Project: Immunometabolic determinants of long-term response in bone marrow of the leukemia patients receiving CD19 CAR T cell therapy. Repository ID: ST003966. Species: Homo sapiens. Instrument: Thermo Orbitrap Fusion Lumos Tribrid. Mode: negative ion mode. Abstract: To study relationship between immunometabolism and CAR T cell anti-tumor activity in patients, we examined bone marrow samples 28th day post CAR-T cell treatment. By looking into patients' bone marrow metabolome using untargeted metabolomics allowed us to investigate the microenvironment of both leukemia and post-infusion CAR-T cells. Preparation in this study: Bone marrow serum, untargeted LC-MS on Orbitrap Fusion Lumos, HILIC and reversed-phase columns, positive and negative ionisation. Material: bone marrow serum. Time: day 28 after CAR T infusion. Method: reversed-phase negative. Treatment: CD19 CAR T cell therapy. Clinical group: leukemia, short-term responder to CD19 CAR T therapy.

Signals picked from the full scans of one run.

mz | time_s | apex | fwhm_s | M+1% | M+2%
386.8412 | 2 | 1.5e6 | 3 | - | -
486.7659 | 2 | 1.5e6 | 3 | 18 | -
562.7270 | 2 | 1.2e6 | 3 | 24 | 28
123.9464 | 2 | 1.2e6 | 8 | - | -
708.6580 | 2 | 8.1e5 | 3 | 28 | 32
466.8170 | 2 | 5.4e5 | 4 | - | -
105.9359 | 2 | 5.2e5 | 7 | - | -
414.8017 | 2 | 4.8e5 | 4 | - | -
415.8008 | 2 | 4.6e5 | 4 | - | -
194.9053 | 2 | 4.4e5 | 3 | - | -
560.7317 | 2 | 2.9e5 | 3 | - | -
618.7645 | 2 | 2.8e5 | 3 | - | -
707.6608 | 2 | 2.5e5 | 3 | - | -
561.7308 | 2 | 2.5e5 | 3 | - | -
597.7218 | 2 | 2.4e5 | 6 | - | -
388.8414 | 2 | 2.4e5 | 6 | - | -
551.7266 | 2 | 2.3e5 | 1 | - | -
336.8398 | 2 | 2.3e5 | 1 | - | -
621.7107 | 2 | 2.3e5 | 3 | - | -
192.9328 | 2 | 2.2e5 | 4 | - | -
270.8661 | 2 | 2.1e5 | 8 | - | -
320.8866 | 3 | 4.9e5 | 10 | - | -
342.8713 | 3 | 3.6e5 | 9 | - | -
318.8676 | 3 | 3.2e5 | 12 | - | -
408.8233 | 3 | 3.0e5 | 6 | - | -
472.7607 | 3 | 2.9e5 | 5 | 19 | 52
326.8302 | 4 | 1.1e6 | 7 | 10 | 35
258.9158 | 4 | 5.2e5 | 12 | - | -
343.8703 | 4 | 2.7e5 | 14 | - | -
348.8435 | 4 | 2.6e5 | 13 | - | -
466.7948 | 6 | 3.3e5 | 12 | - | -
667.7050 | 6 | 2.4e5 | 8 | - | -
601.7178 | 6 | 2.3e5 | 10 | - | -
346.8664 | 6 | 2.2e5 | 45 | - | -
607.7251 | 6 | 2.2e5 | 12 | - | -
453.7868 | 6 | 1.4e6 | 10 | 14 | 26
180.8997 | 6 | 9.7e5 | 15 | - | -
494.7905 | 6 | 2.4e5 | 12 | 26 | -
138.9069 | 6 | 2.2e5 | 12 | - | -
290.8538 | 7 | 4.3e5 | 19 | - | -
182.8967 | 7 | 3.3e5 | 13 | - | -
451.7914 | 7 | 2.5e5 | 10 | - | -
132.8679 | 7 | 8.8e5 | 11 | - | -
134.8654 | 7 | 6.8e5 | 10 | - | -
136.9098 | 7 | 6.6e5 | 12 | - | -
521.7739 | 7 | 6.0e5 | 11 | 17 | 23
305.8609 | 7 | 4.5e5 | 17 | - | -
136.8629 | 7 | 2.6e5 | 11 | - | -
263.8660 | 7 | 2.2e5 | 18 | - | -
385.8332 | 8 | 2.3e5 | 17 | - | -
420.7901 | 8 | 2.3e5 | 13 | - | -
461.7947 | 9 | 4.9e5 | 21 | - | -
375.8434 | 9 | 4.2e5 | 20 | - | -
498.7842 | 10 | 9.2e5 | 18 | - | -
162.8935 | 10 | 2.8e5 | 47 | - | -
192.9288 | 12 | 3.3e5 | 45 | - | -
407.7816 | 13 | 3.5e5 | 20 | - | -
297.8274 | 13 | 3.1e5 | 17 | - | -
190.8885 | 13 | 2.1e5 | 44 | - | -
469.7814 | 14 | 4.2e5 | 29 | - | -
209.9268 | 14 | 4.2e5 | 41 | - | -
180.9735 | 16 | 5.0e5 | 44 | - | -
163.9415 | 16 | 2.8e5 | 41 | - | -
500.7837 | 17 | 2.7e5 | 35 | 22 | -
115.9208 | 18 | 7.4e5 | 9 | - | -
206.9727 | 18 | 5.8e5 | 40 | - | -
118.9269 | 18 | 3.3e5 | 14 | - | -
225.8974 | 19 | 1.4e6 | 37 | - | -
178.9779 | 19 | 4.6e5 | 43 | - | -
227.8945 | 19 | 4.5e5 | 37 | - | -
160.8928 | 19 | 2.1e5 | 47 | - | -
353.8559 | 19 | 2.1e5 | 37 | - | -
309.8567 | 19 | 4.3e5 | 41 | 11 | 37
233.9309 | 20 | 6.5e5 | 41 | 7 | -
350.8584 | 21 | 2.9e5 | 38 | - | -
197.9025 | 21 | 2.9e5 | 36 | - | -
217.8656 | 23 | 4.2e5 | 33 | - | -
261.8509 | 23 | 1.1e6 | 37 | 13 | -
236.9290 | 23 | 4.4e5 | 41 | - | -
378.7785 | 23 | 3.1e5 | 36 | 17 | -
216.8537 | 23 | 2.7e5 | 39 | - | -
215.8685 | 24 | 6.9e5 | 33 | - | -
117.9286 | 25 | 1.4e6 | 42 | 9 | -
239.9030 | 25 | 1.3e6 | 42 | - | -
114.9342 | 25 | 5.4e5 | 42 | - | -
135.9021 | 25 | 4.7e5 | 37 | - | -
118.9269 | 25 | 3.5e5 | 29 | - | -
129.9364 | 26 | 8.9e5 | 32 | - | -
101.9411 | 26 | 6.6e5 | 39 | 6 | -
173.9262 | 26 | 6.3e5 | 32 | - | -
224.8613 | 26 | 5.7e5 | 38 | - | -
285.9085 | 26 | 4.2e5 | 41 | - | -
356.8306 | 26 | 3.2e5 | 37 | - | -
119.9075 | 28 | 2.6e5 | 28 | - | -
315.8640 | 28 | 1.1e6 | 38 | - | -
420.8415 | 28 | 4.8e5 | 37 | - | -
163.8975 | 29 | 2.0e5 | 28 | - | -
115.9208 | 32 | 1.3e6 | 29 | - | -
100.9337 | 32 | 8.5e5 | 34 | - | -
144.9235 | 32 | 8.2e5 | 43 | - | -
383.8515 | 32 | 3.3e5 | 32 | - | -
134.8947 | 34 | 3.8e5 | 29 | - | -
154.9466 | 34 | 2.5e5 | 47 | - | -
157.8631 | 34 | 2.0e5 | 33 | - | -
142.9466 | 34 | 3.8e5 | 47 | - | -
151.0708 | 35 | 4.4e5 | 53 | - | -
170.9416 | 40 | 1.1e6 | 46 | - | -
199.9363 | 40 | 4.2e5 | 46 | - | -
202.9133 | 41 | 2.6e5 | 37 | - | -
114.9517 | 41 | 6.3e5 | 47 | - | -
200.9332 | 41 | 5.0e5 | 46 | - | -
248.9188 | 41 | 4.2e5 | 39 | - | -
197.9403 | 42 | 6.6e5 | 46 | - | -
188.9077 | 42 | 2.5e5 | 39 | - | -
205.8397 | 45 | 3.6e5 | 27 | - | -
207.8368 | 45 | 3.4e5 | 26 | - | -
278.8741 | 45 | 2.2e5 | 36 | 21 | 19
172.9372 | 46 | 9.8e5 | 46 | - | -
196.9411 | 46 | 6.9e5 | 46 | - | -
125.8732 | 46 | 2.7e5 | 33 | - | -
229.8743 | 46 | 2.6e5 | 41 | - | -
369.8609 | 47 | 2.5e5 | 3 | - | -
320.8865 | 48 | 6.4e5 | 6 | - | -
130.9835 | 48 | 6.3e5 | 2 | - | -
275.9059 | 48 | 5.7e5 | 6 | 15 | -
482.8117 | 48 | 4.0e5 | 3 | 13 | -
445.8218 | 48 | 3.8e5 | 5 | - | -
302.8961 | 48 | 3.2e5 | 6 | - | -
312.9169 | 48 | 2.7e5 | 6 | - | -
575.7794 | 48 | 2.4e5 | 6 | - | -
612.7697 | 48 | 2.3e5 | 5 | - | -
391.8089 | 48 | 2.1e5 | 3 | - | -
246.8864 | 49 | 1.4e6 | 6 | - | -
164.9273 | 49 | 1.0e6 | 7 | - | -
291.8837 | 49 | 6.8e5 | 6 | - | -
322.8870 | 49 | 4.3e5 | 6 | - | -
450.8446 | 49 | 4.1e5 | 5 | - | -
218.9823 | 49 | 3.2e5 | 7 | - | -
200.8810 | 49 | 2.5e5 | 6 | - | -
326.8992 | 49 | 2.4e5 | 6 | - | -
327.8983 | 49 | 2.0e5 | 6 | - | -
458.8526 | 49 | 1.5e6 | 6 | - | -
330.8390 | 49 | 1.1e6 | 6 | 14 | -
718.7689 | 49 | 7.5e5 | 5 | 25 | -
278.9074 | 49 | 6.3e5 | 6 | - | -
452.8451 | 49 | 4.0e5 | 5 | - | -
166.9244 | 49 | 3.2e5 | 6 | - | -
432.8539 | 49 | 2.9e5 | 6 | - | -
580.8025 | 49 | 2.8e5 | 5 | - | -
296.8822 | 49 | 2.6e5 | 6 | - | -
280.9046 | 49 | 2.5e5 | 6 | - | -
536.8246 | 49 | 2.5e5 | 5 | - | -
588.8105 | 50 | 1.4e6 | 6 | 16 | 14
294.8852 | 50 | 7.6e5 | 6 | - | -
442.8751 | 50 | 4.0e5 | 5 | 32 | -
702.7901 | 50 | 3.8e5 | 5 | 42 | 28
392.8950 | 50 | 3.4e5 | 5 | - | -
630.3108 | 50 | 2.8e5 | 4 | 77 | -
565.3315 | 50 | 2.6e5 | 4 | - | -
556.8412 | 50 | 1.2e6 | 4 | 27 | -
668.7881 | 50 | 9.6e5 | 5 | - | -
629.8094 | 50 | 9.6e5 | 4 | 22 | 28
698.7818 | 50 | 9.3e5 | 5 | 20 | -
460.7972 | 50 | 7.8e5 | 6 | - | -
538.8292 | 50 | 7.7e5 | 5 | - | -
405.8644 | 50 | 7.3e5 | 6 | 23 | 17
751.7776 | 50 | 7.0e5 | 4 | 42 | 31
798.7443 | 50 | 5.1e5 | 5 | - | -
590.7551 | 50 | 4.5e5 | 5 | - | -
782.7678 | 50 | 3.9e5 | 4 | 34 | -
670.8226 | 50 | 3.4e5 | 3 | 64 | -
348.9402 | 50 | 3.0e5 | 5 | - | -
582.8027 | 50 | 3.0e5 | 5 | - | -
554.8015 | 50 | 2.9e5 | 5 | - | -
848.7270 | 50 | 2.9e5 | 5 | - | -
634.8375 | 50 | 2.8e5 | 4 | - | -
623.8177 | 50 | 2.8e5 | 4 | 49 | -
314.8616 | 50 | 2.8e5 | 6 | - | -
809.2698 | 50 | 2.6e5 | 3 | - | -
873.7461 | 50 | 2.4e5 | 3 | 63 | -
537.8209 | 50 | 2.4e5 | 5 | - | -
704.7355 | 50 | 2.1e5 | 5 | - | -
685.7519 | 50 | 2.1e5 | 5 | - | -
799.7361 | 50 | 2.0e5 | 4 | - | -
426.8403 | 50 | 2.0e5 | 5 | - | -
568.8227 | 51 | 1.3e6 | 5 | - | -
662.8333 | 51 | 1.1e6 | 5 | 42 | 34
686.7996 | 51 | 1.0e6 | 4 | 44 | -
499.8511 | 51 | 9.9e5 | 4 | - | -
535.8222 | 51 | 9.4e5 | 5 | - | -
792.7907 | 51 | 8.8e5 | 4 | 44 | 46
665.7806 | 51 | 8.3e5 | 5 | 31 | 29
652.8113 | 51 | 6.4e5 | 5 | 23 | -
552.8459 | 51 | 6.3e5 | 5 | 25 | 18
408.8723 | 51 | 6.1e5 | 5 | - | -
795.7380 | 51 | 5.8e5 | 5 | - | -
422.8878 | 51 | 5.7e5 | 5 | 23 | -
938.7256 | 51 | 5.6e5 | 4 | - | -
522.8525 | 51 | 5.3e5 | 5 | 16 | -
743.7895 | 51 | 5.2e5 | 4 | 61 | 31
811.7153 | 51 | 5.0e5 | 5 | - | -
495.8427 | 51 | 4.9e5 | 7 | 20 | -
424.8436 | 51 | 4.5e5 | 5 | - | -
828.7399 | 51 | 4.4e5 | 5 | - | -
759.7660 | 51 | 4.3e5 | 4 | - | -
682.8046 | 51 | 4.1e5 | 4 | - | -
816.7566 | 51 | 4.0e5 | 4 | 55 | -
687.3007 | 51 | 3.8e5 | 4 | 117 | -
444.8196 | 51 | 3.7e5 | 5 | - | -
650.8149 | 51 | 3.4e5 | 4 | - | -
679.3124 | 51 | 3.4e5 | 4 | - | -
574.7772 | 51 | 3.0e5 | 5 | - | -
812.7627 | 51 | 3.0e5 | 4 | - | -
800.7804 | 51 | 2.7e5 | 4 | 58 | -
720.7131 | 51 | 2.7e5 | 5 | - | -
616.8079 | 51 | 2.6e5 | 4 | - | -
562.8116 | 51 | 2.5e5 | 6 | - | -
512.8241 | 51 | 2.4e5 | 4 | - | -
735.8009 | 51 | 2.3e5 | 4 | - | -
752.2790 | 51 | 2.3e5 | 4 | 123 | -
680.2839 | 51 | 2.3e5 | 4 | - | -
459.8545 | 51 | 2.1e5 | 5 | - | -
621.8207 | 52 | 1.3e6 | 4 | 37 | -
130.9836 | 52 | 1.3e6 | 7 | 13 | -
613.8317 | 52 | 6.1e5 | 4 | 64 | -
954.7030 | 52 | 5.1e5 | 4 | 31 | -
491.8623 | 52 | 5.0e5 | 4 | 52 | -
572.8325 | 52 | 4.6e5 | 5 | - | -
557.3422 | 52 | 3.6e5 | 4 | 92 | -
130.9661 | 52 | 2.5e5 | 7 | - | -
922.7477 | 52 | 2.3e5 | 4 | - | -
684.7574 | 52 | 2.3e5 | 5 | - | -
636.8353 | 52 | 2.1e5 | 4 | - | -
881.7353 | 52 | 2.1e5 | 2 | 78 | -
478.8983 | 52 | 2.1e5 | 5 | - | -
306.9185 | 52 | 7.9e5 | 6 | - | -
292.9294 | 52 | 4.7e5 | 5 | - | -
850.7509 | 52 | 2.3e5 | 3 | - | -
692.7704 | 52 | 2.3e5 | 5 | - | -
712.7603 | 52 | 2.2e5 | 5 | - | -
178.9489 | 53 | 1.2e6 | 8 | - | -
619.7873 | 53 | 8.4e5 | 2 | - | -
618.8396 | 53 | 7.4e5 | 2 | - | -
892.7323 | 53 | 6.6e5 | 4 | - | -
876.7545 | 53 | 6.1e5 | 2 | - | -
470.9044 | 53 | 6.0e5 | 2 | - | -
600.8630 | 53 | 5.8e5 | 2 | - | -
590.8377 | 53 | 5.6e5 | 2 | - | -
606.8174 | 53 | 4.8e5 | 2 | - | -
636.8118 | 53 | 4.6e5 | 2 | - | -
730.8201 | 53 | 4.2e5 | 2 | - | -
749.7444 | 53 | 3.2e5 | 4 | - | -
115.9207 | 53 | 1.4e6 | 3 | - | -
118.9662 | 53 | 7.8e5 | 9 | - | -
489.8291 | 53 | 6.9e5 | 2 | - | -
396.8818 | 53 | 5.8e5 | 2 | - | -
526.8401 | 53 | 4.1e5 | 3 | - | -
586.8191 | 53 | 3.6e5 | 2 | - | -
433.8719 | 53 | 3.5e5 | 2 | - | -
275.0560 | 53 | 3.3e5 | 2 | - | -
132.9812 | 53 | 2.0e5 | 7 | - | -
758.8314 | 54 | 1.3e6 | 2 | - | -
592.8374 | 54 | 5.6e5 | 2 | - | -
776.8123 | 54 | 4.3e5 | 3 | - | -
984.7887 | 55 | 1.5e6 | 2 | - | -
681.8537 | 55 | 1.5e6 | 2 | - | -
715.8475 | 55 | 1.5e6 | 2 | - | -
764.8480 | 55 | 1.4e6 | 3 | 24 | -
1052.7768 | 55 | 9.4e5 | 2 | - | -
371.9009 | 55 | 6.9e5 | 4 | - | -
334.9114 | 55 | 6.6e5 | 3 | - | -
900.8219 | 55 | 6.5e5 | 4 | - | -
728.8124 | 55 | 6.5e5 | 2 | - | -
874.8166 | 55 | 6.1e5 | 2 | - | -
660.8252 | 55 | 6.0e5 | 2 | - | -
439.8889 | 55 | 6.0e5 | 6 | - | -
707.8571 | 55 | 5.0e5 | 6 | - | -
402.8990 | 55 | 5.0e5 | 3 | - | -
382.9110 | 55 | 4.6e5 | 3 | - | -
757.8269 | 55 | 4.2e5 | 2 | - | -
804.8182 | 55 | 3.7e5 | 3 | - | -
643.8505 | 55 | 3.7e5 | 3 | - | -
871.8086 | 55 | 3.7e5 | 3 | - | -
580.8593 | 55 | 3.4e5 | 2 | - | -
668.8380 | 55 | 3.1e5 | 3 | - | -
246.9364 | 55 | 2.6e5 | 2 | - | -
530.8673 | 55 | 1.3e6 | 4 | - | -
851.8217 | 55 | 1.2e6 | 2 | - | -
919.8087 | 55 | 1.1e6 | 2 | - | -
760.8376 | 55 | 1.1e6 | 3 | - | -
394.8915 | 55 | 7.6e5 | 4 | - | -
787.3452 | 55 | 7.3e5 | 3 | - | -
616.8750 | 55 | 7.3e5 | 2 | - | -
753.3512 | 55 | 7.3e5 | 3 | - | -
462.8800 | 55 | 7.2e5 | 5 | - | -
692.8504 | 55 | 7.1e5 | 4 | - | -
843.8305 | 55 | 7.0e5 | 5 | - | -
710.8676 | 55 | 6.5e5 | 3 | - | -
507.8757 | 55 | 4.9e5 | 5 | - | -
676.8739 | 55 | 4.3e5 | 3 | - | -
518.8879 | 55 | 3.7e5 | 4 | - | -
682.9810 | 55 | 3.5e5 | 2 | - | -
575.8635 | 55 | 3.1e5 | 4 | - | -
614.9941 | 55 | 3.0e5 | 3 | - | -
802.8173 | 56 | 1.5e6 | 4 | - | -
619.8836 | 56 | 1.1e6 | 3 | - | -
1126.7801 | 56 | 1.1e6 | 3 | - | -
828.8247 | 56 | 9.6e5 | 4 | 39 | -
956.8140 | 56 | 9.6e5 | 5 | - | -
726.8428 | 56 | 8.6e5 | 3 | - | -
778.8549 | 56 | 8.4e5 | 3 | - | -
812.8485 | 56 | 8.1e5 | 3 | 41 | -
794.8298 | 56 | 7.9e5 | 2 | - | -
744.8611 | 56 | 7.8e5 | 3 | 48 | -
896.8119 | 56 | 7.8e5 | 3 | - | -
862.8165 | 56 | 7.7e5 | 2 | - | -
846.8424 | 56 | 7.2e5 | 3 | - | -
821.3383 | 56 | 6.9e5 | 3 | - | -
889.3256 | 56 | 6.6e5 | 2 | - | -
914.8298 | 56 | 6.5e5 | 2 | - | -
855.3326 | 56 | 6.2e5 | 3 | - | -
1006.7790 | 56 | 5.4e5 | 3 | - | -
923.3192 | 56 | 4.9e5 | 3 | - | -
982.8162 | 56 | 4.6e5 | 3 | - | -
1032.7864 | 56 | 4.4e5 | 2 | - | -
964.7996 | 56 | 4.1e5 | 3 | - | -
957.3138 | 56 | 4.0e5 | 3 | - | -
776.8488 | 56 | 3.1e5 | 3 | - | -
736.8300 | 56 | 3.0e5 | 4 | - | -
750.9683 | 56 | 2.7e5 | 3 | - | -
695.8581 | 56 | 1.4e6 | 4 | - | -
756.3599 | 56 | 1.4e6 | 4 | 52 | -
722.3664 | 56 | 1.3e6 | 4 | - | -
770.8660 | 56 | 1.3e6 | 4 | 27 | -
870.8044 | 56 | 1.2e6 | 4 | - | -
688.3727 | 56 | 9.1e5 | 4 | - | -
938.7916 | 56 | 8.8e5 | 3 | - | -
838.8530 | 56 | 7.9e5 | 4 | - | -
654.3793 | 56 | 5.6e5 | 4 | - | -
764.3472 | 56 | 5.3e5 | 4 | - | -
1262.7562 | 56 | 5.1e5 | 2 | - | -
1194.7680 | 56 | 4.8e5 | 5 | - | -
730.3530 | 56 | 4.5e5 | 3 | - | -
771.8310 | 56 | 4.0e5 | 3 | - | -
805.8250 | 56 | 3.3e5 | 3 | - | -
899.8199 | 57 | 1.4e6 | 3 | - | -
1061.8017 | 57 | 1.3e6 | 4 | 47 | -
824.3473 | 57 | 1.3e6 | 5 | 50 | -
858.3410 | 57 | 1.2e6 | 3 | 70 | -
933.8136 | 57 | 1.2e6 | 3 | 32 | -
661.8645 | 57 | 9.4e5 | 3 | - | -
967.8074 | 57 | 9.0e5 | 3 | 56 | -
815.8569 | 57 | 8.7e5 | 4 | - | -
1001.8009 | 57 | 8.4e5 | 3 | - | -
960.3218 | 57 | 7.9e5 | 3 | - | -
713.8765 | 57 | 7.3e5 | 3 | - | -
1103.7817 | 57 | 6.8e5 | 4 | - | -
994.3157 | 57 | 6.6e5 | 3 | 90 | -
906.8406 | 57 | 5.8e5 | 3 | - | -
1028.3093 | 57 | 5.5e5 | 3 | - | -
1137.7743 | 57 | 5.3e5 | 2 | - | -
934.3154 | 57 | 5.2e5 | 3 | 71 | -
866.3272 | 57 | 5.1e5 | 3 | 66 | -
679.8821 | 57 | 5.0e5 | 3 | - | -
856.8323 | 57 | 4.9e5 | 3 | - | -
1096.2970 | 57 | 4.8e5 | 3 | - | -
816.3587 | 57 | 4.3e5 | 3 | - | -
1062.3033 | 57 | 4.0e5 | 3 | 153 | -
586.8777 | 57 | 3.5e5 | 6 | - | -
968.3102 | 57 | 3.4e5 | 2 | 149 | -
1130.2916 | 57 | 3.1e5 | 2 | - | -
941.7997 | 57 | 3.0e5 | 3 | - | -
884.3461 | 57 | 3.0e5 | 2 | - | -
1265.7629 | 57 | 2.9e5 | 3 | - | -
1074.7677 | 57 | 2.8e5 | 3 | - | -
703.8439 | 57 | 2.8e5 | 3 | - | -
790.3538 | 57 | 1.4e6 | 5 | 65 | -
926.3283 | 57 | 1.2e6 | 3 | - | -
892.3348 | 57 | 1.1e6 | 3 | - | -
1035.7951 | 57 | 1.0e6 | 3 | - | -
781.8636 | 57 | 1.0e6 | 3 | - | -
1095.7950 | 57 | 9.1e5 | 4 | - | -
747.8695 | 57 | 9.0e5 | 4 | 55 | -
1069.7889 | 57 | 8.7e5 | 3 | 137 | -
1129.7879 | 57 | 8.5e5 | 3 | - | -
883.8444 | 57 | 8.1e5 | 3 | - | -
849.8511 | 57 | 7.8e5 | 4 | - | -
1163.7821 | 57 | 6.7e5 | 3 | - | -
798.3406 | 57 | 6.3e5 | 3 | 77 | -
917.8383 | 57 | 6.2e5 | 3 | - | -
873.8128 | 57 | 5.4e5 | 3 | - | -
1197.7768 | 57 | 5.0e5 | 3 | - | -
839.8181 | 57 | 4.7e5 | 3 | - | -
485.0355 | 57 | 4.3e5 | 5 | - | -
1231.7687 | 57 | 4.3e5 | 3 | - | -
850.3525 | 57 | 4.0e5 | 3 | - | -
737.8374 | 57 | 3.5e5 | 5 | - | -
417.0485 | 57 | 3.0e5 | 3 | - | -
779.8596 | 57 | 2.7e5 | 3 | - | -
711.8355 | 57 | 2.6e5 | 4 | - | -
